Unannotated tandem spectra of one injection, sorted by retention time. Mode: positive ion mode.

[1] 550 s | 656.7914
87.049 12
99.083 10
117.095 29
133.090 18
144.081 11
175.138 23
177.113 13
233.177 10
389.253 17
447.293 16
462.281 10
491.319 11
505.335 16
520.320 10
563.380 13
635.088 13
653.748 10
654.087 71
654.172 29
654.425 100
654.757 57
655.090 25

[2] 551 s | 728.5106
87.049 1
99.086 1
108.090 2
115.079 1
117.095 4
133.091 1
157.127 1
175.136 3
186.130 1
233.178 1
331.210 1
389.254 2
447.295 2
448.297 1
505.333 3
563.377 2
564.383 1
621.417 2
679.456 2
725.131 1
726.793 1
728.500 100

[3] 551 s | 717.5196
99.085 23
115.080 25
117.095 100
157.109 22
157.124 21
175.136 76
186.128 26
233.180 30
313.201 22
331.210 25
389.253 89
447.296 88
448.299 21
505.336 64
506.341 30
563.377 63
621.420 61
622.422 22
664.100 25
664.439 45
679.462 47
713.806 22

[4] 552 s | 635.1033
87.048 44
89.064 22
99.084 26
115.080 44
117.095 100
133.090 36
157.126 37
175.137 46
177.117 30
389.254 30
393.213 22
447.292 32
451.255 23
505.332 31
563.380 24
631.906 60
632.072 41
632.157 82
632.410 88
632.661 32
632.742 22
633.147 54

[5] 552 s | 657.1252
87.048 22
99.085 18
115.079 20
117.095 59
133.090 27
175.137 31
233.177 18
331.212 25
389.254 31
447.297 51
462.281 20
505.336 26
563.382 19
621.419 23
634.752 30
635.420 20
654.090 74
654.169 20
654.425 100
654.759 72
655.090 50
655.427 28

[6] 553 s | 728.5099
87.049 31
99.086 28
108.090 35
115.079 38
117.095 100
133.090 26
137.111 22
157.125 53
175.136 60
233.177 25
313.200 30
389.250 55
447.292 68
505.335 45
563.378 39
621.420 44
622.422 23
668.454 22
673.767 28
679.461 45
725.473 22
726.797 51

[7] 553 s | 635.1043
87.048 40
99.085 28
115.080 34
117.096 64
133.089 52
157.126 26
175.137 49
177.116 34
389.248 21
393.209 34
447.295 43
451.253 22
505.328 30
509.300 27
625.374 21
626.379 22
631.910 70
632.158 100
632.411 92
632.663 49
632.914 23
633.147 27

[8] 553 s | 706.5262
87.049 27
89.064 14
99.085 25
108.090 20
115.080 25
117.096 68
133.090 20
144.081 12
157.126 22
175.137 43
177.116 17
233.180 17
649.430 38
649.766 44
650.100 20
650.436 12
702.791 42
703.124 84
703.457 100
703.786 31
704.133 19
704.448 10

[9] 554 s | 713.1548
87.049 40
89.063 30
99.084 41
115.079 55
117.094 100
133.090 65
157.107 32
157.128 46
175.136 85
177.115 26
186.129 28
233.175 29
371.241 35
389.252 75
447.295 84
505.334 55
563.374 77
621.417 37
653.442 26
653.773 24
679.461 33
711.430 29

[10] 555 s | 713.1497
81.036 20
87.049 27
99.084 36
115.080 41
117.095 100
133.089 45
157.126 36
175.136 77
233.179 34
349.186 21
389.253 49
393.214 20
425.264 21
447.295 46
505.336 48
563.379 44
621.423 25
653.434 26
659.100 20
679.458 23
710.114 25
710.457 21

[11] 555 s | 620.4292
81.036 30
87.048 31
89.065 70
99.086 42
115.082 34
117.095 100
133.090 50
157.125 41
175.138 54
177.115 30
349.184 54
389.252 54
419.263 30
447.295 66
455.985 29
477.991 66
505.340 54
523.315 50
540.009 85
558.017 37
563.379 42
581.350 39

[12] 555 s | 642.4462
87.049 32
117.095 72
133.091 29
157.126 22
313.204 29
331.211 28
382.225 21
389.255 35
429.283 26
440.271 27
447.294 68
498.310 23
505.334 46
620.414 59
620.745 25
621.419 21
625.381 23
639.413 100
639.750 98
640.082 59
640.425 43
640.754 33

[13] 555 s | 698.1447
89.064 20
99.085 29
115.080 26
117.095 67
133.090 46
157.125 28
175.136 36
177.117 32
233.175 26
389.244 28
405.249 23
447.288 29
637.419 19
639.100 22
643.444 23
695.458 54
695.724 48
695.771 37
695.973 100
696.110 23
696.216 60
696.470 77

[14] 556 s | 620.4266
89.065 45
99.085 63
108.090 39
117.095 91
133.089 50
157.126 51
175.137 92
233.180 32
349.185 58
389.253 61
407.226 34
425.262 32
447.294 60
465.272 42
477.992 64
505.338 53
523.308 46
540.007 100
558.013 33
563.371 37
581.349 34
617.402 33

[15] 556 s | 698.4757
89.063 22
99.086 33
108.090 27
115.079 27
117.095 59
133.090 44
157.125 29
175.137 35
177.116 29
377.217 25
461.298 22
505.318 19
644.422 26
644.759 19
653.407 21
695.445 46
695.731 25
695.972 70
696.112 30
696.223 96
696.472 100
696.726 49

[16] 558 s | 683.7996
89.064 43
99.085 54
115.080 61
117.095 90
133.090 71
144.082 29
157.126 46
175.136 100
177.116 55
233.177 38
361.222 30
389.253 42
435.258 37
447.302 31
505.332 33
565.355 34
570.375 28
629.094 45
680.767 49
681.102 67
681.444 59
681.752 35

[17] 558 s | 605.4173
87.048 40
89.067 39
99.084 39
108.091 52
115.080 100
117.095 79
133.090 88
157.127 38
175.137 96
186.128 41
233.177 37
305.160 35
377.216 36
389.254 62
421.244 45
447.291 65
479.281 53
505.336 66
537.327 54
563.375 54
595.367 62
603.404 83

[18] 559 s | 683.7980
87.049 2
99.085 3
108.088 1
115.079 2
117.095 4
133.089 2
157.124 1
175.136 4
177.117 2
233.178 1
389.252 1
447.291 1
628.766 2
629.419 1
630.080 1
679.451 1
680.448 1
680.772 1
681.099 1
681.452 1
682.061 1
683.788 100

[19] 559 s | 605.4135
99.086 29
103.043 24
115.078 44
117.096 100
133.089 23
157.128 38
175.138 54
233.177 72
313.208 38
363.204 23
389.254 40
403.244 27
421.239 25
432.272 37
447.298 72
479.287 31
505.341 38
537.325 31
551.346 31
563.377 50
595.368 31
603.412 76

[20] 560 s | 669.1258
89.063 38
99.086 37
108.092 47
115.079 49
117.096 100
133.090 81
157.127 56
175.138 77
177.116 45
349.186 32
389.252 38
391.233 35
407.222 32
410.260 34
447.292 54
449.274 45
505.341 33
666.088 74
666.420 59
666.756 49
667.062 38
667.436 49

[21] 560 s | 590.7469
99.086 51
108.093 26
115.080 50
117.094 65
133.089 26
157.123 22
175.134 45
313.204 27
371.245 26
377.216 30
389.254 39
390.257 25
435.254 42
447.293 76
449.274 22
493.302 22
505.335 27
563.373 26
587.553 28
587.881 55
588.133 100
588.384 56

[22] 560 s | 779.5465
87.048 3
108.090 2
115.078 2
117.095 5
157.126 3
166.133 2
175.136 4
233.181 2
389.253 3
447.295 2
505.336 2
722.140 3
722.478 3
727.480 2
761.832 2
776.178 55
776.512 73
776.847 54
777.182 29
777.519 11
777.849 3
779.535 100

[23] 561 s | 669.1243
87.049 59
89.064 42
99.084 60
108.090 39
115.079 49
117.095 100
133.089 71
157.126 48
175.138 56
177.116 34
233.177 45
347.210 31
388.251 33
389.218 35
389.254 30
405.246 35
447.288 53
505.328 57
579.378 35
666.077 39
666.208 40
666.430 67

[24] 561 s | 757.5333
87.048 25
99.084 31
108.090 27
115.078 34
117.094 100
133.089 30
157.126 45
175.136 67
186.129 33
233.178 41
389.252 44
447.296 56
505.332 51
563.380 55
621.422 50
679.459 32
698.126 43
698.462 57
698.796 55
699.136 26
737.505 25
754.507 25

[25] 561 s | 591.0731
81.037 27
87.049 37
89.064 28
115.080 36
117.095 77
133.089 38
157.127 41
175.136 49
377.215 27
389.253 46
391.226 36
435.259 42
447.296 65
493.302 49
505.333 29
587.877 38
588.061 26
588.131 100
588.388 67
588.629 30
589.383 35
589.414 29

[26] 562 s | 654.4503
87.050 59
89.064 55
99.084 43
115.080 53
117.095 91
133.091 79
157.127 85
175.137 100
177.115 41
233.176 61
305.159 40
331.205 53
371.243 47
389.250 70
447.291 51
449.275 41
451.251 41
505.333 90
651.418 93
651.746 66
652.078 51
652.415 44

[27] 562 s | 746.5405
99.086 11
115.079 11
117.095 33
157.108 9
157.126 14
175.136 31
186.127 11
233.177 17
313.202 13
331.212 15
371.245 9
389.250 26
447.295 37
505.334 33
563.376 31
564.384 10
621.420 25
622.423 8
679.461 26
680.467 8
737.504 17
744.846 100

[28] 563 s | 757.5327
87.048 27
99.084 41
115.079 34
117.095 100
133.090 26
157.126 37
175.137 95
186.128 61
233.178 43
313.201 27
389.252 77
447.291 82
505.336 84
506.338 32
563.376 63
621.417 69
679.460 48
698.123 41
698.466 49
698.792 26
732.489 28
737.502 42

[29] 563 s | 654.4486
87.049 52
89.064 42
99.086 55
108.087 39
115.079 40
117.095 100
133.089 75
157.124 51
175.136 71
177.115 77
233.175 40
389.247 47
393.209 44
433.272 33
447.291 57
451.248 39
505.329 46
509.297 57
621.414 31
625.381 52
651.419 69
651.749 31

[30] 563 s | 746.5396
99.086 14
115.080 12
117.095 43
157.125 13
175.136 28
186.128 10
233.177 16
313.199 10
331.209 14
371.240 10
389.252 36
390.254 9
447.294 48
448.296 10
505.335 31
506.337 9
563.379 33
564.378 10
621.418 33
679.459 25
737.504 17
744.845 100

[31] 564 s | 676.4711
87.048 34
99.084 33
117.095 80
133.091 48
157.126 45
175.135 61
371.240 39
375.221 34
389.250 51
437.240 34
447.293 59
491.304 32
505.330 50
549.356 37
563.376 45
611.362 37
654.103 73
654.434 68
673.435 99
673.772 100
674.106 77
674.440 69

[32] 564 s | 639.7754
87.046 28
89.066 20
99.085 37
108.089 22
115.079 43
117.095 84
133.090 28
137.110 23
175.137 61
233.178 26
349.186 22
389.251 30
405.247 27
407.230 25
447.287 33
636.413 22
637.079 25
637.181 31
637.429 75
637.682 100
637.931 67
638.184 39

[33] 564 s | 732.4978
87.049 38
99.085 47
108.090 48
115.080 33
117.095 100
133.090 22
137.110 29
157.126 53
175.137 62
177.117 21
233.177 30
389.248 17
447.292 27
505.337 20
563.376 15
678.107 28
678.437 26
728.993 39
729.233 16
729.497 38
729.796 16
729.998 16

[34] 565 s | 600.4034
87.048 41
99.084 36
108.090 45
115.079 65
117.095 100
133.090 67
157.126 37
175.137 72
313.199 30
361.188 35
380.243 38
389.253 90
432.277 30
447.295 71
505.331 29
506.342 37
581.058 54
593.369 46

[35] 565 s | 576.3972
87.049 46
99.084 72
117.095 65
331.207 44
389.250 100
391.230 46
402.244 43
433.241 42
447.295 98
505.330 55
563.371 42
573.402 82
574.401 57

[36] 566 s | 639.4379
87.049 43
89.063 26
99.084 38
108.089 27
117.095 80
133.089 43
157.127 35
175.136 45
233.180 26
313.200 32
389.252 51
447.293 52
505.333 33
523.307 26
563.377 27
581.355 30
635.911 76
636.165 42
636.415 44
637.427 84
637.682 100
637.932 76

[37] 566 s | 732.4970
87.048 42
99.085 40
108.092 32
115.079 62
117.096 100
133.089 35
137.111 30
157.126 44
175.137 85
186.129 22
233.176 28
389.250 21
409.267 21
447.292 39
505.334 39
563.370 26
678.113 25
678.443 31
729.012 21
729.234 30
729.491 41
729.745 23

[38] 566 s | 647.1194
87.049 29
115.079 28
117.094 69
133.089 37
157.125 40
175.135 35
255.159 28
313.200 35
349.187 43
371.242 28
380.252 28
389.244 69
447.289 75
476.304 33
505.335 49
563.372 55
621.418 41
644.084 92
644.426 100
644.753 78
645.090 44
645.426 35

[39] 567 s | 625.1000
87.049 5
99.084 4
108.091 6
115.080 4
117.096 11
133.089 4
157.126 4
175.136 6
233.176 4
313.203 3
389.251 4
447.296 6
476.000 4
477.988 5
479.283 4
505.337 6
540.008 12
558.021 3
563.376 5
621.416 4
622.029 100
623.031 18

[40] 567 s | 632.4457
87.047 24
99.084 21
115.079 16
117.095 61
133.091 17
175.135 42
305.160 24
331.211 24
363.201 25
389.253 40
396.245 23
421.244 16
425.265 26
447.292 45
505.334 26
541.349 17
563.374 16
621.423 20
629.410 89
629.745 100
630.078 61
630.412 26

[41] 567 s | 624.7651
87.049 8
99.085 4
115.080 5
117.095 12
133.089 4
157.125 6
175.137 5
389.254 7
390.260 4
421.244 4
447.295 7
477.987 5
479.284 4
505.335 5
537.326 5
540.006 10
558.017 4
563.378 4
595.372 4
621.421 6
622.028 100
623.035 14

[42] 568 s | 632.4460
108.090 25
115.079 23
117.094 66
157.126 23
175.137 65
177.117 27
305.157 24
331.213 27
363.200 25
367.221 24
380.247 23
389.254 58
425.267 34
438.288 27
447.295 63
454.287 28
483.303 23
505.335 41
629.412 94
629.741 100
630.075 67
630.412 42

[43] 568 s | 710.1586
87.049 10
115.080 10
117.094 27
133.090 28
157.127 10
175.135 15
648.114 11
648.442 16
648.772 9
654.100 30
654.435 32
654.770 19
688.457 15
706.975 25
707.116 15
707.228 39
707.466 78
707.731 20
707.794 100
707.976 9
708.123 50
708.463 30

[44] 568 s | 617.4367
99.085 24
115.079 25
117.095 82
133.090 38
175.137 44
233.178 25
377.215 24
389.253 32
432.274 27
435.260 20
447.292 32
461.290 20
505.332 28
540.005 23
563.379 20
613.901 29
614.146 21
614.403 27
614.734 100
615.068 95
615.401 67
615.738 32

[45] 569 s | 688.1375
87.049 23
99.086 22
108.090 19
115.080 24
117.095 56
157.125 33
175.136 39
177.114 18
233.179 23
425.263 17
447.298 17
449.274 16
505.333 23
653.407 20
684.465 20
684.727 24
684.965 83
685.214 100
685.460 96
685.715 25
685.769 29
686.107 24

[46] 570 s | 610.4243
87.049 35
89.064 35
108.090 74
117.094 100
133.090 47
137.110 33
157.127 66
175.136 100
233.177 41
261.132 37
319.177 46
331.214 46
377.214 58
389.253 59
433.278 32
435.258 46
447.293 89
449.271 39
493.298 56
505.332 52
551.336 57
563.376 37

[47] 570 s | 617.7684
99.084 37
115.079 25
117.095 91
133.088 28
175.135 39
313.203 36
331.211 34
377.215 28
389.255 59
403.252 30
409.270 25
432.269 29
447.296 56
461.294 39
461.794 27
490.317 25
505.338 40
540.005 30
614.735 81
615.070 100
615.400 64
615.734 26

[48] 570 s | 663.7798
87.048 46
89.064 35
115.080 42
117.095 96
133.090 55
157.125 48
175.137 56
177.111 26
233.176 23
389.252 36
447.291 54
505.333 27
610.080 36
610.411 39
621.419 28
639.419 34
639.761 47
640.101 29
660.933 52
661.178 83
661.432 100
661.960 27

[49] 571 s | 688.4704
87.049 24
89.065 45
99.085 40
115.078 31
117.095 66
133.089 38
157.127 31
175.137 54
177.116 27
233.179 25
381.240 21
389.254 24
391.232 21
461.289 20
505.333 26
684.967 70
685.216 94
685.462 100
685.715 72
685.768 21
685.964 33
686.407 20

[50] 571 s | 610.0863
87.049 36
89.064 30
99.085 63
108.090 32
115.079 49
117.094 100
133.089 42
157.126 52
175.138 65
233.176 38
313.205 34
319.173 36
331.211 38
371.245 37
377.218 52
389.252 65
435.259 53
447.291 77
493.301 53
505.336 46
551.338 33
563.372 44

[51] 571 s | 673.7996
87.049 28
99.084 22
108.090 18
115.078 21
117.095 63
133.091 25
157.125 33
175.137 45
177.115 30
233.177 24
347.206 21
405.247 21
419.263 17
505.339 18
535.348 17
537.327 19
670.698 28
670.754 39
671.093 20
671.437 31
671.935 88
672.186 100

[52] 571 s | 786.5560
99.084 39
108.090 40
117.094 100
157.109 30
157.126 38
175.137 90
186.128 63
233.177 42
389.252 57
447.293 67
505.336 68
506.340 29
563.376 45
621.419 51
679.457 41
727.143 31
727.475 34
732.148 55
732.489 47
737.506 42
766.167 30
766.512 33

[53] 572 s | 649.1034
87.050 35
115.079 33
117.095 100
133.089 36
157.127 26
175.137 50
177.118 23
233.174 30
331.210 22
380.250 31
381.234 22
389.252 50
439.288 20
447.295 37
505.334 52
595.406 24
624.745 23
625.094 26
625.417 25
629.422 23
646.917 28
647.430 48

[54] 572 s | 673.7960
87.047 22
89.065 15
115.079 20
117.096 71
133.090 27
157.128 22
175.136 37
177.116 13
233.176 25
388.242 13
389.249 14
447.302 13
505.331 17
565.357 13
567.333 14
579.374 16
670.702 14
670.755 21
671.203 14
671.427 17
671.930 59
672.189 100

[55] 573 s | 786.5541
115.078 1
117.095 2
157.125 1
175.136 2
186.127 1
215.150 1
233.178 1
389.254 1
447.294 2
505.336 2
563.378 1
621.421 1
622.426 1
679.462 1
727.142 1
732.151 1
732.485 1
737.503 1
766.174 1
766.507 1
766.841 1
786.543 100

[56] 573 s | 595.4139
87.049 89
99.085 51
108.091 57
115.079 50
117.095 100
133.092 45
157.125 77
175.137 74
313.202 61
333.190 44
389.252 75
391.233 75
405.248 48
446.288 34
447.294 80
448.298 37
449.276 37
505.338 57
507.314 48
563.376 44
565.357 37
591.884 52

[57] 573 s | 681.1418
99.085 30
117.095 65
133.090 28
157.125 36
175.137 33
233.177 31
389.254 21
393.209 25
440.268 21
447.294 24
505.335 29
563.374 20
621.420 19
624.751 22
625.084 29
658.778 21
659.107 20
678.111 88
678.445 100
678.779 63
679.116 35
679.454 45

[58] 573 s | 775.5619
99.086 27
115.080 42
117.095 99
157.107 52
157.126 37
175.137 87
186.128 40
233.178 50
313.198 27
331.212 31
389.253 100
447.295 100
505.336 96
506.336 27
563.378 75
621.420 83
622.424 30
679.460 66
717.471 35
717.807 42
718.142 31
737.503 59

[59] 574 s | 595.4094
87.050 53
108.090 45
115.078 31
117.094 100
133.090 45
157.126 52
175.137 34
186.128 28
233.179 45
313.198 37
333.189 32
389.252 83
391.232 37
405.246 34
409.268 30
429.285 32
431.271 31
447.293 84
449.274 35
505.338 66
563.377 46
592.137 36

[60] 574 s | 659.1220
87.048 29
89.066 23
99.084 50
108.090 28
115.080 37
117.095 100
133.089 36
157.126 57
175.139 53
177.116 20
233.175 34
313.201 32
349.186 24
361.217 21
389.251 23
405.249 26
447.293 32
449.273 22
563.376 25
639.403 27
656.421 27
656.761 22

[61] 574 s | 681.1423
99.085 38
117.095 71
133.090 31
157.125 40
175.135 54
389.252 65
393.214 46
411.249 41
447.290 51
469.291 41
498.311 33
505.336 54
556.357 32
563.378 44
621.413 42
658.771 47
659.110 48
678.106 100
678.441 91
678.774 60
679.106 43
679.459 59

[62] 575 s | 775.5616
99.085 24
115.079 30
117.095 92
157.108 29
157.126 47
175.137 66
186.128 28
233.178 41
313.200 26
331.210 24
389.253 78
447.295 100
448.300 27
503.323 21
505.335 69
563.377 71
621.421 68
622.424 25
679.463 54
680.469 22
737.502 49
751.833 23

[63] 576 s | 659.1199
87.050 35
89.064 35
99.085 30
115.080 47
117.096 100
133.090 55
157.123 23
175.136 58
177.116 29
233.178 35
313.198 23
331.213 28
349.187 39
389.256 37
407.225 28
419.269 23
447.294 35
505.333 35
523.311 24
581.358 47
621.426 29
639.400 24

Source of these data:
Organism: Mus musculus
Instrument: impact
Treatment: Trypanosoma cruzi infection (CL+Luc)
Health: Chagas disease (infected)
Method: LC-MS C18 positive ESI, maXis Impact
Infection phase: post
Material: feces
Latitude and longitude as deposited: 32.84 N, 117.26 W
Extract: 50% methanol
Time: day 14 post-infection
